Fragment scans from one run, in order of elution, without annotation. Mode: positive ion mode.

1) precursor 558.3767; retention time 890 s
93.0670|254
94.0600|233
105.0622|383
117.0904|352
123.0386|233
131.0821|264
132.0666|259
275.1311|311
283.1419|285
285.1788|280
287.0822|238
293.1140|295
295.1084|249
298.2740|238
300.1121|259
302.1279|300
306.0813|259
313.1767|249
327.2049|331
344.1181|233
346.0420|264
371.2853|233
380.1254|238
380.3271|295
385.2366|606
387.8011|249
427.9833|269
443.3054|352
447.1378|249
514.1746|249
515.3925|264
542.3928|378
544.1776|264
555.2900|373
556.2048|663
556.3754|1000

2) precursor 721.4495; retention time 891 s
105.0244|572
109.0933|429
133.0864|521
153.1034|479
272.0755|471
282.1073|664
290.2066|412
295.0888|403
296.0790|445
313.1553|538
327.0916|689
332.2036|496
336.2154|445
338.2208|420
342.1988|496
343.1960|521
365.1540|588
369.2011|504
370.0870|420
377.1588|504
383.1758|429
394.2416|445
395.7705|513
401.1778|429
409.1041|697
414.1727|1000
443.1964|403
497.1647|471
522.2686|412
523.0024|429
523.3577|412
540.2485|597
558.3915|403
703.3062|462
718.4386|429
719.2936|630

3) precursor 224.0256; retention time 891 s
91.0483|268
93.0659|119
95.0269|65
97.0093|739
97.1125|92
100.0195|333
102.0417|1000
104.0480|165
105.0518|80
107.9142|130
108.0839|211
109.0580|203
115.0488|494
116.0494|192
117.0782|54
119.0423|50
121.0074|276
122.0157|138
123.0665|111
125.0060|425
128.0491|529
128.9918|73
129.0518|732
130.0576|50
131.0868|100
133.0410|149
133.8949|46
133.9712|165
137.0625|92
140.0382|138
142.0581|115
146.0511|130
154.0672|142
156.0768|149
165.0458|119
168.0605|50

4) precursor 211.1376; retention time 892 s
91.0506|163
93.0613|74
95.0795|208
96.0408|42
97.0324|93
98.0553|52
99.0629|83
103.0550|117
104.0587|61
105.0703|142
107.0522|77
109.0521|51
110.0384|57
111.0481|111
113.0284|56
114.0418|39
115.0529|1000
116.0477|77
117.0738|65
119.0818|49
121.0785|50
123.0415|48
124.0783|36
132.0524|45
133.0508|43
137.0945|31
139.0426|113
140.0451|113
141.0588|46
149.0747|39
167.0725|107
168.0543|59
169.0825|38
170.0824|38
193.0729|36
211.1337|257

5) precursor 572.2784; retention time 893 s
115.0855|28
257.1055|35
270.1056|37
276.0873|60
279.1271|35
288.0840|28
289.0914|60
290.1011|29
292.1393|42
304.0812|32
305.0721|48
313.0855|27
347.0928|32
356.2097|44
371.2481|40
380.1544|47
396.1174|34
398.3403|44
406.1863|38
414.1949|27
416.0758|30
420.1720|34
426.1556|31
454.2726|48
472.2802|104
475.1079|29
490.2928|196
536.2811|34
539.2727|38
554.2734|104
555.2797|92
556.2506|32
557.2730|32
569.3621|45
570.3169|80
572.2844|1000

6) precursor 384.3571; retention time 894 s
100.0750|127
101.0776|29
107.0547|12
107.1022|12
112.0377|14
121.0609|19
130.0658|16
143.0665|11
144.0735|10
159.1067|10
171.0595|11
209.1485|9
266.0642|12
267.1901|11
271.2117|10
281.0936|22
285.2921|158
286.2986|31
287.2744|21
295.2403|14
298.1481|9
305.1365|11
307.0999|13
311.2373|20
332.1635|10
336.1755|11
340.1290|9
342.3448|11
347.2629|10
351.1482|10
354.0851|9
366.0351|10
366.1847|13
382.1504|26
382.3090|46
384.3578|1000

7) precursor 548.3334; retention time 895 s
110.0696|9
130.0638|128
131.0630|5
133.0727|9
158.0603|95
159.0657|35
160.0609|7
272.2307|5
275.0939|8
281.1016|6
296.1051|8
302.1364|5
309.1680|6
328.1004|6
328.2162|7
335.2267|8
339.1058|8
342.1256|6
372.2557|6
381.0964|5
393.1399|5
396.3385|12
438.2054|6
452.1332|5
514.2036|5
528.4561|5
529.2259|8
545.3376|7
546.3170|20
548.3345|1000

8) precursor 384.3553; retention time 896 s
98.1039|14
100.0720|228
101.0688|36
105.0673|26
107.0584|23
110.9871|15
116.0514|17
135.0434|24
144.0415|15
158.0475|13
253.0972|14
272.7906|17
276.1278|25
279.2101|15
281.0856|14
285.2890|236
286.2885|38
290.0301|18
293.1696|15
294.1921|15
305.1318|32
306.1274|20
323.1106|18
338.1852|17
343.9944|15
346.0301|15
347.2116|14
348.1065|20
351.2196|32
365.1395|17
366.2054|23
367.0934|23
368.0848|14
382.1596|31
382.2948|22
384.3554|1000

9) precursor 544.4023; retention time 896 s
109.0937|52
114.0617|52
130.0647|86
133.1147|54
265.1517|56
268.1223|72
271.2471|64
280.1466|54
283.1552|57
296.1179|50
309.1846|48
318.2257|56
323.1010|71
327.1895|81
353.2103|52
360.0898|58
371.2312|136
372.3755|49
381.3178|81
382.1402|48
396.1391|52
415.1382|53
423.8652|60
424.1983|56
431.3413|53
451.1944|64
465.3262|67
509.3659|1000
510.3771|301
511.3644|138
527.3876|81
528.3644|57
529.2500|57
529.3677|60
542.2424|127
542.3862|153

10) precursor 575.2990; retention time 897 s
107.0815|62
120.0802|49
258.0126|38
265.0885|40
276.0974|65
277.0847|51
278.1056|115
279.1020|42
280.0962|47
289.1890|37
290.1126|40
302.0950|45
304.0976|32
322.1049|41
323.1786|38
331.1137|38
331.1876|42
335.1384|42
362.1418|34
413.2998|42
436.2836|51
454.2834|45
472.3028|59
473.2825|62
490.2865|116
491.2911|56
501.3249|35
537.2704|69
538.2675|36
539.3473|34
556.2694|42
557.2715|50
559.2968|36
572.2823|693
573.2835|794
575.2947|1000

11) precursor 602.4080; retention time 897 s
105.0587|150
121.0985|136
245.1657|136
250.1504|141
271.1846|147
286.1666|172
292.1175|127
297.1468|141
305.2550|141
319.0771|141
322.1353|186
323.1961|166
327.2102|302
329.0846|216
332.9936|141
337.1927|147
366.2812|150
369.0271|155
370.2392|155
371.2296|601
411.2603|241
421.1589|155
430.1149|139
444.2721|130
450.2380|152
455.2081|158
457.1673|150
459.2996|133
488.3082|150
556.1884|139
586.3755|222
587.2478|139
600.1458|141
600.2663|255
600.4212|274
602.4077|1000

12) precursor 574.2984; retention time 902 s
105.0701|7
262.0671|12
264.0803|6
276.0860|21
278.0999|19
290.0992|12
458.2172|11
538.2769|15
539.2781|7
556.2883|24
557.2926|9
572.2677|7
574.2991|1000

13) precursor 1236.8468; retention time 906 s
271.1711|22
335.2379|41
353.2495|340
354.2447|123
371.2577|168
372.2624|38
389.2667|656
390.2696|165
391.2638|26
405.2612|70
406.2659|22
407.2787|400
408.2811|99
413.1873|20
424.3046|435
425.3105|93
426.3080|23
429.2570|92
813.5463|173
814.5585|95
815.5615|41
829.5547|55
830.5799|1000
831.5844|450
832.5861|113
835.5411|102
836.5356|24

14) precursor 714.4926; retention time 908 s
98.0964|6
107.0486|8
130.0691|10
278.0791|6
291.1071|6
292.1013|8
306.0873|21
307.1266|15
308.0041|7
309.1077|6
310.1044|12
311.1075|10
351.2175|5
353.0639|6
353.2601|5
369.2373|5
380.3367|8
389.2667|8
390.2642|5
394.3004|14
405.1462|7
405.2526|6
424.2967|5
427.2476|8
429.2733|7
618.2136|5
710.4467|6
710.9984|5
711.4274|7
711.6219|7
712.2361|5
714.4941|1000

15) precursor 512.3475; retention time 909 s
97.0340|10
104.1016|9
105.0602|14
108.0422|58
109.1307|9
110.0585|14
113.0547|10
119.0800|14
122.0682|79
126.0488|11
257.1285|20
282.0499|9
287.0795|9
291.1820|9
353.2382|30
371.2549|66
372.2798|15
376.1434|12
383.1651|13
403.1288|9
406.2703|14
409.1431|9
434.1724|9
439.1231|10
446.7810|10
459.2857|11
476.3087|10
479.2786|10
493.2893|15
494.3283|54
495.3525|13
496.3068|28
509.6888|10
510.2478|19
510.3853|12
512.3484|1000

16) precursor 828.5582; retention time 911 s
333.2163|27
334.2245|24
335.2271|40
351.2317|139
352.2357|69
353.2471|115
354.2488|64
369.2418|262
370.2437|200
371.2548|123
372.2630|37
387.2527|77
388.2578|72
389.2673|109
390.2717|32
405.2551|21
407.2799|184
408.2838|78
422.2902|720
423.2928|583
424.3011|277
425.2975|98
427.2458|1000
428.2470|164
574.3030|31
813.5324|23

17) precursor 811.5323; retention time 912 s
271.1742|79
282.1879|37
293.0927|54
307.2282|75
311.2075|44
312.2014|45
335.2380|193
336.2324|143
351.2383|56
352.2349|191
353.2440|503
354.2485|240
355.2507|66
369.2384|223
370.2518|295
371.2559|1000
372.2583|480
373.2571|76
387.2518|223
388.2544|182
389.2628|583
390.0729|43
390.2732|282
391.2669|153
406.2594|47
407.2744|508
408.0866|49
408.2782|246
409.2321|56
410.1223|56
410.2228|79
411.1994|43
422.3347|42
423.2899|48
509.3191|40
794.5226|73

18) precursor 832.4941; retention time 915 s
130.0634|101
133.0891|68
279.1339|45
284.1305|38
312.1833|38
334.1227|40
347.1422|41
365.1437|38
374.0926|40
387.2593|67
388.2835|38
395.1581|46
397.1681|41
413.1786|73
422.2959|44
424.2150|42
426.1062|53
426.2044|54
427.2508|846
427.3945|87
428.2474|1000
429.2551|645
430.1062|53
430.2681|233
431.2489|87
432.1434|54
450.1585|41
464.2896|42
467.7915|44
490.3354|73
502.2843|38
538.3123|38
602.2780|38
624.2955|43
802.2454|38
817.4738|51

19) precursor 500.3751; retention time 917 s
109.0974|133
111.0351|87
123.0616|90
130.0640|143
132.0817|79
133.0896|165
267.1841|83
268.1049|184
273.1701|105
283.1687|311
284.1657|144
295.1136|105
313.1105|94
327.2078|479
328.2116|143
353.1103|113
353.2457|130
371.2538|109
387.2523|129
418.3810|81
423.1875|79
425.1944|87
427.2831|113
429.2780|256
445.2978|724
446.2944|413
447.3055|194
464.3021|136
465.3346|1000
465.7309|97
466.1763|79
466.3413|421
483.3654|84
484.0979|122
498.2213|159
498.3148|176

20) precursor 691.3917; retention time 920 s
259.1544|29
287.1381|1000
288.1432|148
369.2504|35
387.2597|103
405.2612|42
689.3995|27
691.3872|40

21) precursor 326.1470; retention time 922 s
98.0968|96
103.0543|138
105.0576|72
110.0575|75
112.0086|70
115.0386|62
117.0770|81
118.0573|63
129.0715|109
130.0715|60
133.0201|68
140.0539|78
141.0740|86
167.0610|63
185.0751|109
186.0664|68
203.0763|73
250.0798|85
260.1138|68
264.1292|163
267.1070|104
268.0532|68
271.2143|72
273.7877|70
280.0341|75
280.1454|790
281.1452|314
283.1636|93
287.1440|81
298.3045|99
302.2165|78
304.0948|67
309.0821|101
309.2410|76
324.1018|89
326.1492|1000

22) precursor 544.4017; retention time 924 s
95.0804|131
133.0902|131
134.0676|136
269.1794|99
270.0594|116
283.0870|82
284.1153|142
289.0826|91
312.1493|82
325.1606|119
338.1179|85
350.1329|77
353.2254|153
354.1251|94
355.0801|86
371.2310|347
372.2152|86
379.1545|88
412.1696|79
417.2487|82
442.2199|86
448.2158|82
465.1942|77
500.2532|82
509.3699|1000
510.3751|222
511.3583|82
524.3990|136
525.4016|96
527.3347|82
528.2870|99
529.2576|122
530.1691|103
541.2128|85
541.3602|122
542.3408|487

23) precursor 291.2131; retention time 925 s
91.0643|37
93.0668|112
95.0755|128
97.0317|115
103.0501|203
105.0656|96
106.0779|96
107.0534|312
111.0982|67
115.0563|453
118.0604|131
120.0406|131
120.0879|104
135.1104|88
163.0982|93
255.0178|85
259.1697|75
260.0660|123
261.0873|53
262.0442|43
264.0937|35
274.0954|117
275.1688|136
277.9355|59
280.0061|43
280.2907|43
288.3027|67
289.0946|741
289.1768|229
289.2952|1000

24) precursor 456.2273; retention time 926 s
103.0481|75
105.0717|48
130.0664|300
131.0621|63
135.1113|66
143.0736|100
154.0799|66
255.1452|121
256.1496|51
258.1096|92
259.1283|51
270.0997|66
283.1758|58
285.1108|52
287.1027|61
288.1104|1000
289.1161|129
312.1486|75
324.1818|72
331.1377|76
349.2808|53
357.2504|46
365.2743|62
366.1825|58
366.3016|51
367.2812|107
368.3012|52
385.3226|181
386.3082|52
403.3105|185
421.2509|77
425.1436|48
436.2591|48
437.3391|62
454.1819|56
454.3144|66

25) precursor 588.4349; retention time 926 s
108.0581|28
109.0983|53
265.1719|28
274.0908|30
276.0769|31
277.0949|41
281.1187|28
295.1169|39
300.0950|32
309.1872|39
310.1727|29
314.1455|43
315.1251|85
321.1454|32
324.0811|30
327.2181|29
344.0755|35
356.1506|29
396.7205|32
408.3405|48
415.2585|140
418.2764|30
429.1947|31
467.3043|41
472.0743|33
480.2741|30
509.3357|40
511.3512|38
553.3936|1000
554.3960|274
555.4059|72
570.3283|30
571.3833|31
572.3837|33
585.3225|37
585.8014|35

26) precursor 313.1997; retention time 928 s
91.0520|46
94.0627|21
95.0840|12
96.0869|21
99.0173|19
102.0500|20
103.0517|46
106.0815|12
107.0891|21
110.0540|17
122.1052|14
129.0631|17
130.0672|214
140.0571|15
158.0560|26
198.9925|15
249.0986|13
251.1037|16
257.1010|14
259.1107|18
267.1145|12
267.8034|14
268.1476|14
269.0621|27
271.1851|13
272.0683|12
275.1837|12
281.0693|20
284.0630|11
286.1194|13
287.1234|164
294.0601|14
294.2125|14
296.1530|26
311.1663|28
313.1982|1000

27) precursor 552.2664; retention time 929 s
93.0569|138
110.0983|116
111.0339|173
121.0405|190
139.0848|112
264.0980|177
274.0865|112
275.1556|105
277.1342|171
278.1243|112
296.1310|138
329.1326|140
329.2613|114
345.1533|1000
348.1198|120
349.1507|107
359.1048|140
360.1430|105
363.1599|400
364.1628|136
365.1514|149
372.0956|123
386.1275|175
391.2274|107
399.2967|123
403.1903|125
423.1200|125
431.1907|232
449.1948|466
451.1991|129
516.3262|123
524.1824|112
533.2850|131
549.3340|219
550.2073|263
550.3004|230

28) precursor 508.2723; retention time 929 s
98.0921|57
105.0563|63
119.0835|55
133.1309|43
144.0830|85
279.1341|56
282.1251|70
297.1172|71
316.1319|42
317.0748|45
329.0991|102
332.1446|52
355.2715|45
370.6571|49
380.3191|88
382.3048|1000
383.3146|94
384.3431|50
397.1158|55
397.3289|786
398.3352|185
399.3661|40
402.2057|41
414.1310|61
417.1180|41
429.3465|41
446.1899|60
456.3001|56
465.1368|48
476.2052|43
485.5880|44
490.2202|80
490.3499|88
491.1328|42
505.3142|47
506.1880|89

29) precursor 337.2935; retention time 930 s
95.0143|62
105.0744|131
106.0695|106
110.0611|43
119.0882|52
132.0825|51
155.0639|47
247.0807|50
252.1097|57
257.1815|41
274.1155|59
276.1787|80
277.2823|62
278.2584|112
279.2621|59
281.0854|51
282.1360|47
293.1152|45
294.1098|73
295.1500|57
301.1938|71
305.0940|45
306.1351|50
317.2049|51
319.1153|47
319.2304|47
319.3174|51
320.1317|68
320.2747|157
321.0759|129
321.2343|84
326.2799|59
335.0052|48
335.1164|75
335.2835|122
337.2950|1000

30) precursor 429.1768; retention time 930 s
100.0339|99
105.0735|217
111.0468|88
115.0513|97
119.1127|118
130.0627|215
158.0551|94
261.0735|121
268.0964|263
269.1157|327
270.1414|121
278.1289|94
281.0961|154
294.2378|118
296.0948|105
307.1779|92
313.0980|204
316.1718|208
327.0954|116
339.2572|114
355.2191|162
365.1418|153
371.1410|123
393.2939|125
404.1623|92
409.2740|99
410.1242|180
411.1677|509
411.2767|191
413.1525|114
414.3003|250
426.2839|101
427.1559|331
427.2335|267
427.3438|278
429.1734|1000

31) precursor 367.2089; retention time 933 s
91.0580|26
101.0586|59
105.0675|44
107.0846|24
137.1032|26
265.1126|23
269.1219|57
270.0935|45
273.1091|36
277.1000|26
278.0828|48
282.1808|22
289.0814|26
289.2206|31
290.1708|24
298.1055|26
304.1627|42
304.9001|32
305.1155|29
315.2181|46
316.1856|54
318.1412|28
319.1504|24
320.0893|22
321.0709|39
326.0687|22
331.2236|23
333.2071|60
340.2105|50
347.2646|50
348.1394|25
351.0771|70
351.2148|44
365.0592|25
365.2586|78
367.2129|1000

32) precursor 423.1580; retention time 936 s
105.0680|23
119.0817|26
121.0949|40
145.1003|25
268.0954|59
272.1219|106
273.1268|30
274.1259|36
290.1290|107
291.1224|28
293.0990|49
294.1152|32
295.1304|25
304.1380|33
306.1054|56
320.1157|24
350.2373|24
351.2283|98
352.2327|28
353.2484|52
368.2576|48
369.2422|499
370.2444|113
371.2512|30
379.1189|29
380.1303|25
385.3099|35
386.2668|72
387.2591|96
388.2662|63
389.2682|27
395.1497|25
405.2561|26
406.1639|45
421.1639|48
423.1603|1000

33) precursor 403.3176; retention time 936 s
105.0707|143
106.0602|113
109.1010|91
111.0450|82
115.0739|91
119.0743|110
129.0899|112
151.0281|82
227.1651|115
259.1196|91
260.1423|106
268.2128|115
276.1142|91
293.1942|130
295.2302|101
296.1730|101
302.1496|90
303.1239|95
333.2153|154
340.9842|82
346.2197|102
349.3023|225
351.2249|218
352.2267|84
358.9563|93
362.2988|84
367.2895|190
369.2407|1000
370.1665|90
384.1432|93
384.2948|90
385.3080|726
386.3185|254
387.2762|159
401.2010|154
401.3200|137

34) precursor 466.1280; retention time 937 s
105.0675|260
117.0638|233
120.0383|352
121.1058|238
143.0855|339
251.1818|264
269.1921|220
271.1078|1000
272.1021|506
277.0821|242
296.2278|388
298.2031|238
304.1028|454
320.1547|233
323.1575|242
324.1778|366
341.1166|225
341.2474|348
359.2611|335
360.0984|247
369.1953|220
377.2684|489
379.2995|890
380.3066|317
383.2809|220
389.0983|229
397.2981|427
401.0508|233
413.2971|471
418.0922|299
425.1464|260
428.2546|277
431.2722|247
446.2963|498
448.1368|260
464.2123|485

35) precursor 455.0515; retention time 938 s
105.0690|98
121.0933|103
130.0658|175
131.0703|196
143.0770|139
255.1504|406
286.0910|100
288.1118|492
332.0066|138
333.0140|152
334.0176|101
345.0090|153
347.0356|168
348.0435|133
359.9935|138
361.0046|114
362.0134|368
364.9893|264
365.2711|180
365.9911|155
366.2834|103
375.0121|109
375.2374|109
376.0396|224
381.0091|97
385.3079|1000
386.3196|203
392.0318|139
395.0375|220
401.2986|365
403.3150|379
404.3287|128
423.0337|355
424.0365|118
425.0252|108
438.2218|100

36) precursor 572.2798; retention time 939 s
96.0738|47
100.0737|49
131.0703|53
259.0551|48
260.0453|87
262.0720|58
263.0730|68
271.0911|72
274.0849|55
276.0871|168
277.0910|120
279.1068|49
281.1109|81
289.1295|61
298.0833|61
303.1973|50
304.1124|49
311.1287|52
315.1034|51
316.1442|48
337.2496|72
347.1491|53
351.1319|51
360.1810|52
372.6547|55
383.1515|54
433.2644|48
537.3536|88
538.1558|71
553.3629|53
554.2922|79
557.0552|53
557.2476|62
570.2906|83
570.4138|67
572.2830|1000

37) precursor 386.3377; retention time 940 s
95.0043|22
98.0934|143
99.0388|21
103.0540|18
105.0642|54
109.1007|32
113.0078|25
114.0437|20
119.0839|48
122.0664|27
129.0533|20
130.0535|26
133.0632|31
135.1147|23
183.2033|19
272.1701|20
284.0819|22
284.2505|19
288.2776|18
293.1639|20
299.1902|19
300.0951|21
302.1406|28
305.2294|21
309.0913|18
323.2607|20
328.2928|25
340.1183|29
352.2271|37
358.1489|33
367.1476|33
369.2344|64
370.2123|32
370.3179|21
384.1540|65
386.3421|1000

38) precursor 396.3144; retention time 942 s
92.0507|137
95.0808|63
98.0919|1000
99.1055|101
110.0510|78
113.0565|59
115.0800|71
117.0651|61
123.0616|62
126.0305|78
248.1021|59
271.1567|59
279.0766|61
295.0508|65
309.1788|78
311.0699|65
320.0520|65
341.2554|61
343.2224|66
352.1336|66
355.3708|74
359.2363|126
364.2711|74
367.2859|62
376.2141|62
377.1003|63
377.2370|62
378.0381|61
378.1454|69
378.3084|141
379.2912|147
380.0169|69
380.1235|66
382.3319|91
394.1902|76
394.3036|279

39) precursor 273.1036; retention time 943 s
85.0821|347
95.0696|313
103.0470|231
104.0729|292
105.0730|286
107.0623|415
113.0499|442
114.9310|54
117.0680|231
118.0458|340
128.0492|1000
130.0049|95
134.0806|320
175.0589|265
240.9926|68
254.1464|184
254.2414|190
254.7261|75
254.8342|143
255.2518|184
258.1456|292
269.0564|224
271.1851|129

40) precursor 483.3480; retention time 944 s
104.0585|279
105.0682|343
111.0497|267
115.0460|273
119.0477|291
130.9918|308
144.0464|436
276.2174|267
279.1516|267
295.0773|267
301.1689|285
307.1122|320
309.1078|285
311.1856|262
312.1351|291
326.1864|511
329.1660|291
341.1090|273
351.0344|267
369.0601|279
375.1579|262
380.1124|320
380.3327|1000
394.1173|296
406.0973|355
411.2514|279
413.2720|390
429.2768|436
436.1524|279
445.2745|302
447.2680|419
452.1827|262
463.6583|291
467.1713|285
468.1947|262
481.2827|726

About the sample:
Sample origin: Bacteria (unidentified marine isolate)
Acquired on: micrOTOF-Q II
This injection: insecticidal activity class: C; method: C18 reverse phase, ESI positive, micrOTOF-Q II; medium: A1 liquid medium; material: bacterial culture extract; extract: ethyl acetate
Study: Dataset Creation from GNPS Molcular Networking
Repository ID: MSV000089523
